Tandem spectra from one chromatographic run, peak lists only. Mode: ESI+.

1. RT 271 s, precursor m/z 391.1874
# STRONG (> 30 %)
389.2161, 375.1859, 374.1816, 359.1566, 335.1190, 211.0579, 120.0503
# MEDIUM (10–30 %)
376.1810, 360.1598, 318.1122, 305.1958, 197.1090, 110.0382, 70.0257

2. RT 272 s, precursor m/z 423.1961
# STRONG (> 30 %)
280.1299
# MEDIUM (10–30 %)
281.1326, 213.0459, 185.0485
# WEAK (≤ 10 %)
308.1259, 282.1373, 262.1183, 224.0635, 214.0494, 195.0334, 186.0513, 167.0358, 130.9728

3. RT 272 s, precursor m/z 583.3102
# STRONG (> 30 %)
437.1872
# MEDIUM (10–30 %)
515.2114, 487.2154, 438.1911, 183.1263, 116.0392
# WEAK (≤ 10 %)
516.2155, 488.2205, 459.2198, 439.1931, 326.1946, 229.1365, 211.1237, 70.0248

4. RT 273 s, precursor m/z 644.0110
# STRONG (> 30 %)
437.1884
# MEDIUM (10–30 %)
644.0101, 495.2540, 438.1889
# WEAK (≤ 10 %)
453.1761, 447.1697, 391.2020, 314.1559, 229.1384, 227.1087, 215.1221, 148.9862, 119.0543, 110.0388

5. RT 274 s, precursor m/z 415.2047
# STRONG (> 30 %)
119.0550
# MEDIUM (10–30 %)
135.0519, 120.0580, 107.0528
# WEAK (≤ 10 %)
136.0550, 133.0357, 117.0386, 111.0109, 105.0370, 91.0204

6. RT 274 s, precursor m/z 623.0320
# STRONG (> 30 %)
623.0319, 558.0157, 540.0034, 477.9851
# MEDIUM (10–30 %)
475.9894, 455.9818, 415.9658, 413.9683, 393.9629, 331.9424
# WEAK (≤ 10 %)
541.0079, 457.9792, 351.9509, 289.9304

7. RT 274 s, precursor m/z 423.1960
# STRONG (> 30 %)
281.1340, 280.1293, 130.9725
# MEDIUM (10–30 %)
393.9616, 374.1526, 213.0453, 211.1243, 195.0356, 185.0497, 167.0349, 166.9969, 148.9851, 112.9611
# WEAK (≤ 10 %)
420.2720

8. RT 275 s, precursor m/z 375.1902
# STRONG (> 30 %)
375.1899, 358.1867, 343.1628
# MEDIUM (10–30 %)
359.1899, 344.1657, 319.1242, 211.0589
# WEAK (≤ 10 %)
360.1868, 345.1631, 302.1210, 287.0962, 195.0623, 179.0296, 154.9904

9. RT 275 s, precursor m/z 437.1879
# STRONG (> 30 %)
437.1871, 397.1736
# MEDIUM (10–30 %)
415.1840, 398.1765
# WEAK (≤ 10 %)
421.1808, 416.1871, 399.1740, 375.1914, 358.1888, 345.1482, 303.1077

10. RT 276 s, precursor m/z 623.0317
# STRONG (> 30 %)
623.0325, 558.0149, 540.0039, 477.9852
# MEDIUM (10–30 %)
541.0058, 475.9891, 455.9831, 415.9644, 413.9712, 393.9635, 331.9429
# WEAK (≤ 10 %)
457.9791, 351.9515, 289.9296

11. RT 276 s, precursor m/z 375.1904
# STRONG (> 30 %)
375.1901, 358.1868, 343.1626
# MEDIUM (10–30 %)
359.1895, 344.1658, 319.1248, 211.0585
# WEAK (≤ 10 %)
360.1871, 345.1624, 302.1212, 287.0956, 195.0626, 179.0295, 154.9902

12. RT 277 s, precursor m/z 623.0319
# STRONG (> 30 %)
623.0318, 558.0154, 540.0035, 477.9851
# MEDIUM (10–30 %)
541.0067, 475.9883, 455.9821, 415.9668, 413.9710, 393.9634, 331.9428
# WEAK (≤ 10 %)
457.9779, 351.9508, 289.9285

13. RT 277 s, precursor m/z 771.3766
# STRONG (> 30 %)
397.1732
# MEDIUM (10–30 %)
415.1841, 398.1765
# WEAK (≤ 10 %)
416.1890, 399.1731

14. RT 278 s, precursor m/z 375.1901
# STRONG (> 30 %)
375.1901, 358.1864, 343.1626
# MEDIUM (10–30 %)
359.1902, 344.1656, 319.1241, 211.0586, 179.0294
# WEAK (≤ 10 %)
360.1861, 345.1618, 302.1200, 287.0962, 195.0622, 154.9902

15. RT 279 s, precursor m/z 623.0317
# STRONG (> 30 %)
623.0320, 558.0145, 540.0042, 477.9846
# MEDIUM (10–30 %)
541.0072, 475.9889, 455.9813, 415.9652, 413.9711, 393.9630, 331.9432
# WEAK (≤ 10 %)
457.9783, 351.9512, 289.9284

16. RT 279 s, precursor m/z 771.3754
# STRONG (> 30 %)
397.1725
# MEDIUM (10–30 %)
415.1873, 398.1777
# WEAK (≤ 10 %)
473.2694, 437.1835, 416.1847, 399.1705, 375.2004, 326.2006, 301.1538, 245.1098, 244.1110, 229.1339, 130.9727

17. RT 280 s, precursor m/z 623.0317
# STRONG (> 30 %)
623.0316, 558.0157, 540.0034, 477.9838
# MEDIUM (10–30 %)
541.0063, 475.9888, 455.9828, 415.9655, 413.9695, 393.9626, 331.9435
# WEAK (≤ 10 %)
457.9782, 351.9506, 289.9297

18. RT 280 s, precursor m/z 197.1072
# STRONG (> 30 %)
154.0476, 124.0819, 98.0264
# MEDIUM (10–30 %)
197.1072, 169.1088, 100.0437, 72.0424, 70.0253
# WEAK (≤ 10 %)
195.0903, 180.0779, 155.0526, 153.0399, 141.1104, 137.0429

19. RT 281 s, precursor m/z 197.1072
# STRONG (> 30 %)
154.0474, 124.0825, 98.0265, 70.0264
# MEDIUM (10–30 %)
197.1080, 169.1083, 153.0399, 141.1092, 72.0421
# WEAK (≤ 10 %)
180.0783, 155.0522, 127.0632, 111.9970, 98.9413

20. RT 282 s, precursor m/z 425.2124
# STRONG (> 30 %)
280.1297, 130.9729
# MEDIUM (10–30 %)
281.1336, 266.1134, 213.0464, 185.0491, 167.0360, 148.9856
# WEAK (≤ 10 %)
331.9447, 214.0538, 212.0629, 195.0329, 166.9986, 112.9603

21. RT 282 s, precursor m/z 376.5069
# STRONG (> 30 %)
358.1859, 343.1617, 301.1560, 283.1436, 223.0327, 211.0580, 148.9853, 130.9734
# MEDIUM (10–30 %)
359.1899, 319.1689, 319.1267, 284.1468, 265.1311, 120.0506

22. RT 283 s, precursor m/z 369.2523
# STRONG (> 30 %)
369.2530
# MEDIUM (10–30 %)
148.9880, 130.9732, 70.0272
# WEAK (≤ 10 %)
367.1925, 317.1573, 299.1369, 119.0553, 97.0665, 84.0453

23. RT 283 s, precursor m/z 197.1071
# STRONG (> 30 %)
197.1085, 154.0478, 124.0820, 119.0195, 105.0007, 98.0262, 70.0265
# MEDIUM (10–30 %)
169.1091, 153.0406, 141.1104, 91.0193, 77.0020, 72.0419
# WEAK (≤ 10 %)
95.0155

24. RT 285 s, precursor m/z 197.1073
# STRONG (> 30 %)
197.1063, 154.0478, 124.0820, 98.0264, 70.0261
# MEDIUM (10–30 %)
169.1103, 153.0392, 141.1101, 119.0183, 105.0010, 91.0192, 77.0007, 72.0425
# WEAK (≤ 10 %)
100.0436

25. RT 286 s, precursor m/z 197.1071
# STRONG (> 30 %)
197.1072, 169.1101, 154.0480, 124.0825, 119.0195, 105.0004, 98.0262, 70.0264
# MEDIUM (10–30 %)
153.0387, 141.1101, 111.9955, 100.0417, 91.0189, 72.0425

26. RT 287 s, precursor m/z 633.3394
# STRONG (> 30 %)
308.1262, 280.1297
# MEDIUM (10–30 %)
309.1300, 281.1331, 183.1268
# WEAK (≤ 10 %)
326.1951, 229.1354, 213.0478, 211.1240, 185.0476, 70.0259

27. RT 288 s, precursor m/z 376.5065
# STRONG (> 30 %)
255.2163
# MEDIUM (10–30 %)
374.3170, 256.2183, 223.0295, 148.9842, 130.9727
# WEAK (≤ 10 %)
358.1875, 343.1641, 320.2445, 318.1528, 300.1439, 299.1396, 166.9975, 70.0263

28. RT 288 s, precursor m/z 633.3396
# STRONG (> 30 %)
308.1261, 280.1300
# MEDIUM (10–30 %)
309.1295, 281.1327, 183.1262
# WEAK (≤ 10 %)
327.1959, 326.1967, 229.1368, 213.0455, 211.1252, 185.0490, 116.0391

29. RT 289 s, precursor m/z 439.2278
# STRONG (> 30 %)
280.1304
# MEDIUM (10–30 %)
281.1332, 213.0466, 212.0630, 185.0479
# WEAK (≤ 10 %)
437.1884, 308.1281, 282.1339, 262.1190, 214.0489, 195.0338, 186.0519, 167.0361

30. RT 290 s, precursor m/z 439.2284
# STRONG (> 30 %)
280.1299
# MEDIUM (10–30 %)
281.1333, 213.0455, 212.0616, 185.0479
# WEAK (≤ 10 %)
437.1869, 308.1265, 262.1169, 214.0474, 195.0340, 186.0512, 167.0360, 161.0818

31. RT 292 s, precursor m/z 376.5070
# STRONG (> 30 %)
255.2157
# MEDIUM (10–30 %)
374.3170, 256.2194
# WEAK (≤ 10 %)
223.0300, 130.9734

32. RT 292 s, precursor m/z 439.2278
# STRONG (> 30 %)
280.1293
# MEDIUM (10–30 %)
437.1866, 281.1335, 213.0454, 212.0619, 185.0476
# WEAK (≤ 10 %)
308.1262, 282.1399, 262.1174, 214.0505, 195.0330, 167.0359, 148.9851, 86.0602

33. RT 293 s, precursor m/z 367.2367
# STRONG (> 30 %)
367.2364
# MEDIUM (10–30 %)
148.9849, 130.9734
# WEAK (≤ 10 %)
309.0418, 258.0096, 251.0898, 206.1118, 166.9983, 110.0381, 84.0432

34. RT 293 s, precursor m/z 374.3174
# STRONG (> 30 %)
255.2157
# MEDIUM (10–30 %)
256.2199, 130.9724
# WEAK (≤ 10 %)
374.3218, 358.1877, 344.1706, 343.1627, 223.0306, 166.9965, 148.9864, 116.0387, 86.0598, 84.0089

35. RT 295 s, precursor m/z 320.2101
# STRONG (> 30 %)
120.0502
# MEDIUM (10–30 %)
166.0623, 121.0545
# WEAK (≤ 10 %)
149.0338, 148.9863, 131.0203, 130.9711, 107.0165, 105.0377, 103.0215

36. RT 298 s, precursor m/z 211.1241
# STRONG (> 30 %)
211.1235, 183.1258, 154.0481, 138.1001, 98.0259, 70.0257
# MEDIUM (10–30 %)
155.1282, 155.0540, 153.0406, 114.0599, 111.9971, 86.0613
# WEAK (≤ 10 %)
209.1073, 150.0386

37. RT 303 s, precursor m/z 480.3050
# STRONG (> 30 %)
339.2777
# MEDIUM (10–30 %)
340.2820, 135.0883
# WEAK (≤ 10 %)
313.2582, 309.2904, 308.2814, 283.2450, 265.2413, 197.1128, 133.0743, 130.9756, 121.0711, 109.0690, 97.0671

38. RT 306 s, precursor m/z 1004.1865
# STRONG (> 30 %)
344.1469
# MEDIUM (10–30 %)
345.1498, 327.1206, 212.0826
# WEAK (≤ 10 %)
743.3300, 645.2664, 644.2629, 608.2344, 509.1646, 362.0902, 328.1197, 301.1051, 247.0855, 184.0890

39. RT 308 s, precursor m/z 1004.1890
# STRONG (> 30 %)
344.1457
# MEDIUM (10–30 %)
644.2657, 345.1490, 327.1205, 212.0825
# WEAK (≤ 10 %)
1004.1956, 609.2291, 608.2426, 530.2149, 509.1678, 362.0918, 346.1495, 247.0861, 213.0855

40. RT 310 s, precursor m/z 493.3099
# STRONG (> 30 %)
493.3102
# WEAK (≤ 10 %)
491.3308, 491.2829, 381.1767, 345.1879, 309.1599, 229.1362, 207.0765, 177.0646, 171.0393, 155.0449, 136.0462, 130.9726

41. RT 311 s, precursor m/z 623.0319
# STRONG (> 30 %)
623.0313, 558.0149, 540.0033, 477.9847
# MEDIUM (10–30 %)
475.9893, 455.9820, 415.9646, 413.9700, 393.9619, 331.9425
# WEAK (≤ 10 %)
541.0067, 457.9787, 351.9499, 289.9284

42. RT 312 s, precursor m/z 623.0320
# STRONG (> 30 %)
623.0312, 558.0148, 540.0038, 477.9850
# MEDIUM (10–30 %)
541.0071, 475.9896, 455.9834, 415.9661, 413.9702, 393.9627, 331.9429
# WEAK (≤ 10 %)
353.9461, 351.9504, 289.9300

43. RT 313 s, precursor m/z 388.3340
# STRONG (> 30 %)
283.2491, 132.0733
# MEDIUM (10–30 %)
388.3346, 284.2520, 114.0611
# WEAK (≤ 10 %)
285.2549, 176.9814, 166.9997, 150.0862, 148.9855, 133.0755, 130.9721, 115.0628, 95.0528

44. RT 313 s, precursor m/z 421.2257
# STRONG (> 30 %)
421.2255, 321.1340, 211.1222, 166.9968, 148.9850, 130.9728
# MEDIUM (10–30 %)
419.1801, 221.0355, 203.0237, 197.0543, 146.9550, 98.9433, 84.0449, 84.0101

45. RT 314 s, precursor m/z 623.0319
# STRONG (> 30 %)
623.0317, 558.0151, 540.0039, 477.9851
# MEDIUM (10–30 %)
475.9893, 455.9815, 415.9655, 413.9701, 393.9637, 331.9428
# WEAK (≤ 10 %)
541.0071, 457.9778, 351.9489, 289.9307

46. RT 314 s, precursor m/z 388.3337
# STRONG (> 30 %)
283.2475, 132.0730
# MEDIUM (10–30 %)
388.3345, 284.2536
# WEAK (≤ 10 %)
176.9831, 150.0850, 148.9846, 130.9706, 114.0610, 88.0398

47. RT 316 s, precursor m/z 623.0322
# STRONG (> 30 %)
623.0325, 558.0146, 540.0044, 477.9842
# MEDIUM (10–30 %)
475.9897, 455.9821, 415.9652, 413.9695, 393.9639, 331.9425
# WEAK (≤ 10 %)
541.0062, 457.9787, 351.9496, 289.9295

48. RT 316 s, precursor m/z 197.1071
# STRONG (> 30 %)
197.1078, 169.1096, 154.0472, 124.0827, 98.0265, 70.0272
# MEDIUM (10–30 %)
195.0913, 180.0762, 153.0408, 100.0410, 72.0432
# WEAK (≤ 10 %)
108.0364, 107.0175, 99.0324

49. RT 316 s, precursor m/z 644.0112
# STRONG (> 30 %)
644.0089, 520.4156, 394.3007, 315.2345, 314.2347
# MEDIUM (10–30 %)
642.4901, 452.3462, 355.2046, 284.2480, 283.2504, 255.2154, 246.1697, 215.1191, 130.9759

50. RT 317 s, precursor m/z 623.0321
# STRONG (> 30 %)
623.0320, 558.0145, 540.0040, 477.9851
# MEDIUM (10–30 %)
541.0060, 475.9895, 455.9826, 415.9660, 413.9709, 393.9623, 351.9504, 331.9433
# WEAK (≤ 10 %)
457.9791, 289.9288

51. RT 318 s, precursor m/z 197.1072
# STRONG (> 30 %)
197.1073, 154.0478, 124.0829, 98.0260, 70.0260
# MEDIUM (10–30 %)
169.1093, 153.0393, 141.1113, 137.0442, 100.0425, 72.0416
# WEAK (≤ 10 %)
195.0889, 155.0545, 91.0182

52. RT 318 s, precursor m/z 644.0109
# STRONG (> 30 %)
644.0121
# MEDIUM (10–30 %)
642.4825, 394.3070
# WEAK (≤ 10 %)
642.3884, 642.3228, 641.2616, 561.4810, 519.4038, 283.2448, 244.1089, 169.1101, 129.0751

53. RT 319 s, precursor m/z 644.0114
# STRONG (> 30 %)
644.0097
# MEDIUM (10–30 %)
380.2891, 326.2396, 311.2823, 283.2431
# WEAK (≤ 10 %)
642.4922, 642.4107, 640.5949, 519.3950, 504.2795, 394.3064, 116.0403

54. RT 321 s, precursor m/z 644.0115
# STRONG (> 30 %)
644.0138, 394.3023
# MEDIUM (10–30 %)
642.4043, 641.4126, 380.2847, 326.2357, 312.2181, 244.1118, 70.0265

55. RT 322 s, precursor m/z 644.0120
# STRONG (> 30 %)
644.0085, 380.2853
# MEDIUM (10–30 %)
642.4841, 642.4070, 641.4131, 641.3351, 640.4120, 462.3684, 394.3022, 314.2354, 312.2175, 283.2517, 130.9725, 86.0622

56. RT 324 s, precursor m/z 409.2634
# STRONG (> 30 %)
409.2635
# MEDIUM (10–30 %)
215.1191, 197.1089
# WEAK (≤ 10 %)
407.2517, 351.2166, 345.2284, 211.1269, 181.0768, 172.9292, 169.1085, 153.0735, 147.0506, 130.9729, 70.0270

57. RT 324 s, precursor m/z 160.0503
# STRONG (> 30 %)
130.0358
# MEDIUM (10–30 %)
160.0503, 143.0470, 132.0524, 117.0260, 115.0232
# WEAK (≤ 10 %)
129.0285, 82.9432

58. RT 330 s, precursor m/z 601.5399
# STRONG (> 30 %)
311.2823, 283.2502, 266.2381, 265.2346, 247.2272, 149.1053, 135.0885
# MEDIUM (10–30 %)
339.2057, 284.2564, 244.1125, 183.1279, 177.1407, 167.1170, 163.1252

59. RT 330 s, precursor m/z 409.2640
# STRONG (> 30 %)
409.2639
# WEAK (≤ 10 %)
407.2658, 407.2080, 227.1231, 216.0912, 215.1202, 211.1245, 197.1056, 169.1070, 159.0530, 153.0762, 147.0505, 112.0822, 86.0617

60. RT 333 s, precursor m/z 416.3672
# STRONG (> 30 %)
297.2658, 283.2485
# MEDIUM (10–30 %)
416.3622, 298.2697, 284.2532
# WEAK (≤ 10 %)
355.2052, 337.1935, 299.2759, 183.1212, 132.0740, 130.9723, 119.0556, 116.0385, 86.0602

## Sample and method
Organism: Staphylococcus sp.
MS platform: impact HD
Material: culture extract of skin isolate
Setting: human skin isolate
Medium: TSB
Extract: SPE HLB, 100% MeOH elution
Project: Human Skin Microbiome Isolates
Repository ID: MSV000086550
